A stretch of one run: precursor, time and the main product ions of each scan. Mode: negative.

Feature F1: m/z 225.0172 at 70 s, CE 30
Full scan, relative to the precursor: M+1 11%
(168.6559 m/z, 87.16)
(130.9980 m/z, 89.65)
(109.8750 m/z, 83.89)
(108.4259 m/z, 93.70)
(96.2300 m/z, 81.15)
(82.1363 m/z, 100.00)

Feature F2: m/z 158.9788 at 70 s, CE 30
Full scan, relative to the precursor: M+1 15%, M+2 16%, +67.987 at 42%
(148.7422 m/z, 21.80)
(130.9835 m/z, 100.00)
(114.9898 m/z, 20.97)
(72.4897 m/z, 19.93)
(65.2878 m/z, 21.07)
(50.5115 m/z, 25.34)
(42.4112 m/z, 22.14)

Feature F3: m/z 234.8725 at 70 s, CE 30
(234.8721 m/z, 100.00)
(168.5370 m/z, 15.42)
(122.7766 m/z, 18.48)
(107.8799 m/z, 15.21)
(90.0599 m/z, 18.93)
(85.1678 m/z, 16.20)
(68.8175 m/z, 16.20)
(68.6459 m/z, 18.08)
(55.8093 m/z, 15.09)

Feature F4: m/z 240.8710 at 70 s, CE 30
(240.8711 m/z, 100.00)
(222.8608 m/z, 17.98)
(131.1464 m/z, 11.22)
(75.0804 m/z, 11.39)

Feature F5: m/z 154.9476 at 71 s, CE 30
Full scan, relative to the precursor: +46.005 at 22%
(154.9486 m/z, 100.00)
(153.4678 m/z, 26.25)

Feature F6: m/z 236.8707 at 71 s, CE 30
(236.8720 m/z, 100.00)
(227.8230 m/z, 33.30)
(133.4045 m/z, 27.03)
(108.3711 m/z, 26.32)
(101.1405 m/z, 29.44)

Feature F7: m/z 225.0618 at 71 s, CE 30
(91.1328 m/z, 100.00)

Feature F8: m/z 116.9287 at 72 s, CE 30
(116.9287 m/z, 100.00)
(99.9259 m/z, 2.01)
(73.0296 m/z, 1.36)

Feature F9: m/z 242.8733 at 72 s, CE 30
(242.8739 m/z, 100.00)
(159.6808 m/z, 21.08)
(146.9612 m/z, 23.39)
(99.7830 m/z, 23.94)
(72.1535 m/z, 19.86)
(54.4831 m/z, 18.46)
(51.8208 m/z, 19.56)

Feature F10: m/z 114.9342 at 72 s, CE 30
(114.9344 m/z, 100.00)
(41.2397 m/z, 6.99)

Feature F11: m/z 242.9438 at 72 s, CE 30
(218.0730 m/z, 54.77)
(174.9558 m/z, 100.00)
(146.9616 m/z, 84.88)

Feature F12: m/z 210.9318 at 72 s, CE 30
(185.3864 m/z, 97.61)
(145.0425 m/z, 89.84)
(92.3967 m/z, 80.52)
(53.2778 m/z, 93.07)
(51.6045 m/z, 100.00)

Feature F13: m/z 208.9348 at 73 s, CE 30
(169.4871 m/z, 90.14)
(121.0294 m/z, 100.00)
(71.6706 m/z, 86.23)
(54.4744 m/z, 82.57)
(53.4198 m/z, 95.46)

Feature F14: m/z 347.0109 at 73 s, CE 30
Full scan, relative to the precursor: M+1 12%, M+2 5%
(336.1070 m/z, 100.00)
(248.5314 m/z, 84.18)
(203.9252 m/z, 79.20)
(186.8305 m/z, 93.41)
(72.3881 m/z, 84.86)
(60.2452 m/z, 88.38)

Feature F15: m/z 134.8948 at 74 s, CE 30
(134.8950 m/z, 100.00)
(75.0085 m/z, 7.17)

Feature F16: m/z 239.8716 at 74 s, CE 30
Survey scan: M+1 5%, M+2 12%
(239.8718 m/z, 100.00)
(177.0951 m/z, 15.14)
(137.7902 m/z, 19.82)
(92.4864 m/z, 16.53)
(73.7744 m/z, 19.57)
(63.4288 m/z, 16.10)
(58.7306 m/z, 14.99)

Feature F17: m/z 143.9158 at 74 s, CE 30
(143.9161 m/z, 36.60)
(124.5266 m/z, 13.29)
(99.9261 m/z, 100.00)

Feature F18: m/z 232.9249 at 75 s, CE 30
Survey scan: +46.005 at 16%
(232.9255 m/z, 100.00)
(214.9155 m/z, 46.73)
(103.6475 m/z, 32.01)
(52.3079 m/z, 31.91)

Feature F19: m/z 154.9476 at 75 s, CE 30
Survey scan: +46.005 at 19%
(154.9481 m/z, 100.00)
(111.0204 m/z, 43.16)
(59.2007 m/z, 28.78)
(43.5780 m/z, 29.57)

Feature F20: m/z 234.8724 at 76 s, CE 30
(234.8728 m/z, 100.00)
(216.8643 m/z, 14.15)
(152.0614 m/z, 15.23)
(53.0004 m/z, 14.18)

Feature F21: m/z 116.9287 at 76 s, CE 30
(116.9287 m/z, 100.00)
(99.9260 m/z, 1.91)
(73.0297 m/z, 1.35)

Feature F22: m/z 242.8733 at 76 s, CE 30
(242.8731 m/z, 100.00)
(174.9552 m/z, 24.39)
(148.1473 m/z, 22.35)
(133.9779 m/z, 21.61)
(109.0388 m/z, 25.02)
(63.9826 m/z, 21.02)

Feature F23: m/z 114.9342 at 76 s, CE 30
(114.9344 m/z, 100.00)
(66.0655 m/z, 8.40)
(59.0138 m/z, 7.84)
(53.0417 m/z, 7.21)
(52.9038 m/z, 7.53)

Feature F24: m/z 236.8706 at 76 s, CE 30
(236.8707 m/z, 100.00)
(97.1901 m/z, 28.44)
(97.1038 m/z, 26.71)

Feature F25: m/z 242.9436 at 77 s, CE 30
(83.9737 m/z, 100.00)
(62.7913 m/z, 95.58)
(50.7657 m/z, 87.07)

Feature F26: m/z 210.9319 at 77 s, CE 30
(191.3858 m/z, 88.92)
(87.9526 m/z, 82.37)
(67.4229 m/z, 100.00)

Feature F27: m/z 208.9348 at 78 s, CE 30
(205.9488 m/z, 34.11)
(165.0562 m/z, 33.35)
(107.9057 m/z, 32.03)
(91.0559 m/z, 100.00)
(79.1136 m/z, 32.28)
(64.9234 m/z, 33.08)

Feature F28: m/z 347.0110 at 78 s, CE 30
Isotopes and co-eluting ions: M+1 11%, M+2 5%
(297.0009 m/z, 85.35)
(268.4050 m/z, 91.26)
(259.6493 m/z, 91.06)
(211.4581 m/z, 69.14)
(148.9705 m/z, 77.34)
(145.6752 m/z, 100.00)
(89.5841 m/z, 79.39)
(50.4527 m/z, 78.27)

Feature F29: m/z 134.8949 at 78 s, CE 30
(134.8950 m/z, 100.00)
(44.9444 m/z, 6.34)

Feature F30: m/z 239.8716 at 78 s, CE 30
(239.8723 m/z, 100.00)
(130.8518 m/z, 13.39)
(82.9495 m/z, 15.37)
(74.9452 m/z, 18.63)

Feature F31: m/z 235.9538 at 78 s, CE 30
(101.1988 m/z, 86.13)
(79.4890 m/z, 100.00)
(65.8340 m/z, 90.14)
(57.4623 m/z, 88.62)
(53.0753 m/z, 89.21)

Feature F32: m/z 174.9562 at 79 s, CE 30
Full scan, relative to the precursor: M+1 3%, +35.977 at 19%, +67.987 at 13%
(174.9564 m/z, 11.05)
(156.9441 m/z, 12.34)
(155.9473 m/z, 8.75)
(146.9615 m/z, 100.00)
(130.0594 m/z, 14.42)
(130.0231 m/z, 4.64)
(118.9661 m/z, 7.34)
(112.0489 m/z, 13.42)
(86.0334 m/z, 5.76)
(44.9983 m/z, 20.81)

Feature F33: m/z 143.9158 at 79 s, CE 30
(143.9159 m/z, 20.37)
(120.1184 m/z, 9.74)
(99.9331 m/z, 14.61)
(99.9261 m/z, 100.00)

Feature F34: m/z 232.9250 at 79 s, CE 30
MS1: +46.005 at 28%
(232.9262 m/z, 100.00)
(228.2335 m/z, 36.16)
(153.7080 m/z, 36.62)
(86.6230 m/z, 36.91)

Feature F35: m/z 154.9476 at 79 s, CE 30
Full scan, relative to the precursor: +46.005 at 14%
(154.9476 m/z, 100.00)
(152.2360 m/z, 21.14)
(138.5139 m/z, 26.49)
(111.0207 m/z, 26.34)
(108.8847 m/z, 21.91)

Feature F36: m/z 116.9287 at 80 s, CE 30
(116.9287 m/z, 100.00)
(99.9260 m/z, 2.11)
(73.0297 m/z, 1.40)

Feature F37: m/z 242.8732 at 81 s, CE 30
(242.8737 m/z, 100.00)
(174.9564 m/z, 27.08)
(119.1364 m/z, 13.22)
(70.0833 m/z, 15.95)

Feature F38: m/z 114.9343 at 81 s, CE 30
(114.9343 m/z, 100.00)
(109.9109 m/z, 6.73)
(88.1372 m/z, 5.40)
(86.3324 m/z, 5.55)
(78.8239 m/z, 5.78)
(53.2930 m/z, 5.61)

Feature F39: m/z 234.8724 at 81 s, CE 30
(234.8720 m/z, 100.00)
(185.9792 m/z, 11.72)

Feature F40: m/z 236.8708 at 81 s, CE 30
(236.8713 m/z, 100.00)
(151.1859 m/z, 16.75)
(116.9719 m/z, 17.53)
(116.9521 m/z, 16.63)

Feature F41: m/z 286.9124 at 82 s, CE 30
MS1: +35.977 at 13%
(232.9249 m/z, 100.00)
(146.8232 m/z, 76.76)

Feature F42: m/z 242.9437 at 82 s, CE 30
(207.0467 m/z, 95.47)
(149.1374 m/z, 100.00)

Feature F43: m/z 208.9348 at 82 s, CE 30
(102.0076 m/z, 29.25)
(91.0557 m/z, 100.00)
(78.9595 m/z, 43.46)

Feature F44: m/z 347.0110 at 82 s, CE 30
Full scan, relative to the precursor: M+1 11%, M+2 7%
(243.2307 m/z, 100.00)
(85.8340 m/z, 87.60)
(57.0784 m/z, 87.84)
(53.8484 m/z, 96.53)

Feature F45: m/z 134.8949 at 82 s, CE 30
(134.8951 m/z, 100.00)
(112.9492 m/z, 7.03)
(104.9619 m/z, 5.69)
(103.1037 m/z, 5.31)

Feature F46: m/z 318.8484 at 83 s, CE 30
(162.8932 m/z, 100.00)
(161.6874 m/z, 78.32)
(155.6708 m/z, 65.28)
(122.3163 m/z, 59.67)
(66.2766 m/z, 76.27)
(52.3161 m/z, 62.70)
(50.1195 m/z, 81.64)

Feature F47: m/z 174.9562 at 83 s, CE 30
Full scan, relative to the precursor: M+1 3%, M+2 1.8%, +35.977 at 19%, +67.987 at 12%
(174.9558 m/z, 12.23)
(156.9440 m/z, 10.57)
(155.9474 m/z, 9.35)
(146.9615 m/z, 100.00)
(130.0593 m/z, 13.12)
(130.0231 m/z, 5.67)
(118.9665 m/z, 7.71)
(112.0487 m/z, 12.94)
(86.0331 m/z, 4.91)
(44.9983 m/z, 19.68)

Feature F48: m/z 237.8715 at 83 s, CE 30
(237.8717 m/z, 100.00)
(145.8465 m/z, 9.08)
(68.9070 m/z, 10.82)

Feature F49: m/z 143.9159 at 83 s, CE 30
(143.9154 m/z, 28.22)
(99.9260 m/z, 100.00)
(59.8081 m/z, 9.53)
(42.7765 m/z, 10.17)

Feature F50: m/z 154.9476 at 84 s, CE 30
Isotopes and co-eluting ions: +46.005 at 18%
(154.9479 m/z, 100.00)
(111.0203 m/z, 62.55)
(72.4367 m/z, 32.98)
(62.9360 m/z, 31.52)
(44.3587 m/z, 25.22)

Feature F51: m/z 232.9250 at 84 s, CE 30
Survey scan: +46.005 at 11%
(232.9267 m/z, 100.00)
(208.3976 m/z, 45.51)
(137.4537 m/z, 50.39)
(85.7718 m/z, 42.04)
(71.4425 m/z, 49.07)
(70.0164 m/z, 43.63)

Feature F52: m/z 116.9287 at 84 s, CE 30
(116.9287 m/z, 100.00)
(99.9259 m/z, 2.01)
(73.0296 m/z, 1.06)

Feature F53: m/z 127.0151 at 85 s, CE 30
(108.0860 m/z, 100.00)
(79.3202 m/z, 94.04)
(49.5371 m/z, 98.63)

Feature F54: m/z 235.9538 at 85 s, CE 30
(82.8528 m/z, 98.97)
(71.6630 m/z, 89.36)
(66.1005 m/z, 85.40)
(63.1484 m/z, 100.00)
(60.1562 m/z, 95.90)

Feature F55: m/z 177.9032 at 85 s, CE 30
(177.9041 m/z, 100.00)
(116.7623 m/z, 42.97)
(111.4417 m/z, 45.46)
(67.0709 m/z, 37.43)
(63.1084 m/z, 48.24)
(54.7172 m/z, 44.80)

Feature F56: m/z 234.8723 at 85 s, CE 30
(234.8728 m/z, 100.00)
(152.7429 m/z, 13.92)
(83.3466 m/z, 14.55)
(66.7923 m/z, 13.90)

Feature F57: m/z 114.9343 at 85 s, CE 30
(114.9343 m/z, 100.00)
(101.7611 m/z, 5.46)
(75.6319 m/z, 5.75)
(41.9042 m/z, 4.72)

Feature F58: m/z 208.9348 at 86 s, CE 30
(121.0296 m/z, 59.47)
(119.1537 m/z, 31.05)
(91.0556 m/z, 100.00)
(89.7952 m/z, 33.57)
(85.3935 m/z, 34.33)
(71.3844 m/z, 31.93)
(52.2966 m/z, 29.91)

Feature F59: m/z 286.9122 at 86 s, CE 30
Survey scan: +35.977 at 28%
(232.9268 m/z, 100.00)
(192.6323 m/z, 41.82)
(134.7591 m/z, 40.72)
(114.4937 m/z, 41.26)
(51.6191 m/z, 38.31)

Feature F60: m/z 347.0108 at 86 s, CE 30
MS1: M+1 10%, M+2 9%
(338.9281 m/z, 99.22)
(189.0627 m/z, 88.96)
(173.0468 m/z, 94.82)
(106.0469 m/z, 100.00)

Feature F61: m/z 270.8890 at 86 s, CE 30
(216.2298 m/z, 32.91)
(165.3781 m/z, 30.30)
(131.6486 m/z, 33.84)
(120.7244 m/z, 31.18)
(114.9345 m/z, 100.00)
(68.5941 m/z, 36.82)
(64.1382 m/z, 28.76)
(53.5618 m/z, 39.55)

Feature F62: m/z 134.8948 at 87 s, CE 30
(134.8951 m/z, 100.00)
(65.9408 m/z, 6.69)

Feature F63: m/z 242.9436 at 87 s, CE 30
(202.5476 m/z, 71.48)
(174.9568 m/z, 100.00)
(149.3134 m/z, 63.42)
(148.4616 m/z, 65.31)
(99.1720 m/z, 66.07)
(82.7765 m/z, 68.67)
(76.6118 m/z, 73.42)
(54.4903 m/z, 64.64)
(53.5407 m/z, 73.78)

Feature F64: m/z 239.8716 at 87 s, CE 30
(239.8713 m/z, 100.00)
(105.7968 m/z, 18.26)
(105.1574 m/z, 20.58)
(90.5656 m/z, 19.15)
(85.1811 m/z, 16.99)
(60.7364 m/z, 17.02)
(56.4448 m/z, 17.22)
(52.9065 m/z, 18.21)

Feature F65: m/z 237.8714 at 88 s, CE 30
(237.8712 m/z, 100.00)
(97.0292 m/z, 11.63)
(95.0167 m/z, 14.16)
(70.9984 m/z, 12.36)

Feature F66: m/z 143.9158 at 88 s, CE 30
(143.9162 m/z, 26.54)
(99.9260 m/z, 100.00)
(80.0023 m/z, 9.05)
(45.0410 m/z, 9.17)

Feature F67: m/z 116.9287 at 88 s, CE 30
(116.9288 m/z, 100.00)
(99.9260 m/z, 2.00)
(73.0297 m/z, 1.29)

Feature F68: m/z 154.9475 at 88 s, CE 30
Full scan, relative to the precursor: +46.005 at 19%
(154.9480 m/z, 100.00)
(135.9909 m/z, 33.01)
(123.2107 m/z, 27.08)
(111.0206 m/z, 68.80)
(43.1063 m/z, 23.17)

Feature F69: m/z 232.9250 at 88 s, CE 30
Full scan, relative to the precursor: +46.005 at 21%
(232.9256 m/z, 100.00)
(214.9151 m/z, 77.83)
(108.9068 m/z, 38.09)
(56.9435 m/z, 34.86)

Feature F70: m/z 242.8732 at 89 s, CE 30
(242.8740 m/z, 100.00)
(225.1500 m/z, 20.21)
(202.8143 m/z, 19.17)
(161.2121 m/z, 19.24)
(84.9253 m/z, 22.35)

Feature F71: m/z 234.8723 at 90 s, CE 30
(234.8720 m/z, 100.00)
(216.8631 m/z, 15.36)
(154.4452 m/z, 14.50)
(134.1628 m/z, 16.70)
(117.3323 m/z, 14.54)
(90.3215 m/z, 14.82)

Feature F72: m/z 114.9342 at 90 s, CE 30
(114.9343 m/z, 100.00)
(100.4672 m/z, 5.74)
(99.0846 m/z, 5.82)
(96.5843 m/z, 5.97)
(87.1190 m/z, 5.69)

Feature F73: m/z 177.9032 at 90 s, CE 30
(177.9031 m/z, 100.00)
(173.6470 m/z, 31.52)
(138.7416 m/z, 30.37)
(134.5811 m/z, 27.10)
(66.1171 m/z, 27.83)
(55.2873 m/z, 31.84)
(43.9715 m/z, 28.20)
(43.8346 m/z, 29.93)

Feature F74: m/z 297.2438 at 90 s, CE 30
(297.2444 m/z, 100.00)
(54.7199 m/z, 19.73)

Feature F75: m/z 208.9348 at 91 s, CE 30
(172.9577 m/z, 85.74)
(121.0297 m/z, 100.00)
(97.2223 m/z, 62.26)
(90.4008 m/z, 57.96)
(88.7491 m/z, 55.47)
(53.8050 m/z, 58.74)

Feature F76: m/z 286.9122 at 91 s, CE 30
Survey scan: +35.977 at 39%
(258.6015 m/z, 37.92)
(232.9261 m/z, 100.00)
(183.3910 m/z, 41.14)
(72.8796 m/z, 42.14)
(53.8940 m/z, 37.45)
(53.4900 m/z, 38.65)

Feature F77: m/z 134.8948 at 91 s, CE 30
(134.8949 m/z, 100.00)
(53.9534 m/z, 6.45)

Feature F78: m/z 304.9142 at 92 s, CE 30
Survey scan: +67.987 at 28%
(199.7598 m/z, 46.29)
(174.9561 m/z, 100.00)
(151.8022 m/z, 40.16)
(106.6213 m/z, 47.78)
(77.9574 m/z, 41.50)
(68.1528 m/z, 45.19)
(64.7873 m/z, 50.20)
(57.3458 m/z, 41.70)
(52.1403 m/z, 49.66)

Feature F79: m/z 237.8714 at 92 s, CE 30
(237.8716 m/z, 100.00)
(141.1708 m/z, 10.78)
(57.9030 m/z, 10.94)

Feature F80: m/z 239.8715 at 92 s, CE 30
(239.8726 m/z, 100.00)
(226.8000 m/z, 17.03)
(160.8700 m/z, 22.73)

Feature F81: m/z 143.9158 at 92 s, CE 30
(143.9162 m/z, 30.18)
(99.9260 m/z, 100.00)
(74.9761 m/z, 7.09)
(54.9907 m/z, 6.96)
(51.9776 m/z, 8.87)

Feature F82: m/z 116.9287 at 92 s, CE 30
(116.9288 m/z, 100.00)
(99.9259 m/z, 1.99)
(73.0297 m/z, 1.00)

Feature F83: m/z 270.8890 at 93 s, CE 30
(163.9632 m/z, 36.79)
(114.9345 m/z, 100.00)
(107.0304 m/z, 31.08)
(65.0096 m/z, 29.69)

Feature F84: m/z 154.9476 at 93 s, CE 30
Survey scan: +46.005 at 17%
(154.9478 m/z, 100.00)
(111.0203 m/z, 50.34)
(111.0092 m/z, 37.16)
(44.9888 m/z, 31.98)

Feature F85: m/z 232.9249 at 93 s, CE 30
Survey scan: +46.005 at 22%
(232.9254 m/z, 100.00)
(214.9151 m/z, 75.44)
(58.4889 m/z, 47.00)

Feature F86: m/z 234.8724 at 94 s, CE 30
(234.8734 m/z, 100.00)
(228.5988 m/z, 13.65)
(208.5675 m/z, 14.11)
(192.7616 m/z, 14.37)
(156.8947 m/z, 13.83)
(99.6157 m/z, 13.50)
(68.4836 m/z, 13.10)
(60.9315 m/z, 15.08)

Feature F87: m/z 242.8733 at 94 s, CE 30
(242.8731 m/z, 100.00)
(200.1994 m/z, 16.99)
(174.9569 m/z, 18.65)
(54.1458 m/z, 15.87)

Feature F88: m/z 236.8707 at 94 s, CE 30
(236.8705 m/z, 100.00)
(108.8635 m/z, 20.40)
(108.8333 m/z, 21.35)
(94.2248 m/z, 22.33)
(80.0469 m/z, 17.85)
(70.4489 m/z, 18.80)

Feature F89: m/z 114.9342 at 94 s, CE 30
(115.0419 m/z, 6.84)
(114.9343 m/z, 100.00)

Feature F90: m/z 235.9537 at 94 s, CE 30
(191.0376 m/z, 88.72)
(140.7511 m/z, 87.01)
(101.8720 m/z, 75.44)
(74.7915 m/z, 88.57)
(69.0489 m/z, 100.00)
(66.5959 m/z, 84.57)
(66.4150 m/z, 83.84)
(65.3977 m/z, 79.20)
(50.4205 m/z, 86.82)

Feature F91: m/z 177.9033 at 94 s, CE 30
(177.9031 m/z, 100.00)
(82.9801 m/z, 29.52)
(78.9035 m/z, 29.39)
(57.9438 m/z, 27.34)

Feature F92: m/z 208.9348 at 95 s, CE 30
(183.8996 m/z, 75.88)
(172.9583 m/z, 100.00)
(149.4023 m/z, 84.08)
(113.7124 m/z, 67.29)
(79.2777 m/z, 74.56)
(55.3349 m/z, 68.75)

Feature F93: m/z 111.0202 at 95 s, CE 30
(111.0203 m/z, 100.00)
(67.2675 m/z, 18.07)
(54.1501 m/z, 16.13)
(41.9986 m/z, 53.86)

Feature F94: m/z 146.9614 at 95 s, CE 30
(71.9508 m/z, 97.80)
(69.6071 m/z, 100.00)
(66.1848 m/z, 88.04)

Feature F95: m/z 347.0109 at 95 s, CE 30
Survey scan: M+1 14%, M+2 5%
(254.1702 m/z, 97.31)
(251.3097 m/z, 91.46)
(100.1199 m/z, 93.75)
(69.1560 m/z, 100.00)

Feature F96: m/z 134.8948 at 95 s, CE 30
(134.8948 m/z, 100.00)
(127.9240 m/z, 8.67)
(85.4461 m/z, 7.93)
(65.7538 m/z, 7.51)
(45.0948 m/z, 7.19)
(43.7383 m/z, 7.31)

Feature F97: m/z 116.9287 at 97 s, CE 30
(116.9287 m/z, 100.00)
(99.9260 m/z, 2.03)
(73.0297 m/z, 1.19)

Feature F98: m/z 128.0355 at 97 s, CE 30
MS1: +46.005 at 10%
(128.0360 m/z, 100.00)
(86.9115 m/z, 22.79)

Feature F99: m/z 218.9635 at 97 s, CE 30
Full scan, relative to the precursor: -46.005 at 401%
(206.6722 m/z, 89.65)
(136.2500 m/z, 86.47)
(102.2632 m/z, 83.01)
(102.0099 m/z, 81.01)
(79.8296 m/z, 85.35)
(60.2313 m/z, 92.19)
(59.1015 m/z, 91.36)
(58.9587 m/z, 77.39)
(56.2325 m/z, 100.00)
(50.1985 m/z, 93.60)

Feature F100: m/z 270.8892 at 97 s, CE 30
(118.3944 m/z, 28.88)
(114.9347 m/z, 100.00)
(85.2289 m/z, 31.42)
(77.1954 m/z, 26.68)

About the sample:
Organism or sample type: Chryseobacterium timonianum
Mass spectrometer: Thermo Orbitrap Exploris 120
Run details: method: negative ion mode; group: psychrophile; strain: isolate G5; treatment: psychrophilic isolate inoculated, 6.5 C for 10 days; material: sterilized milk culture; chromatography: Reversed phase; ACQUITY UPLC HSS T3 (150 x 2.1mm,1.8um)
Title: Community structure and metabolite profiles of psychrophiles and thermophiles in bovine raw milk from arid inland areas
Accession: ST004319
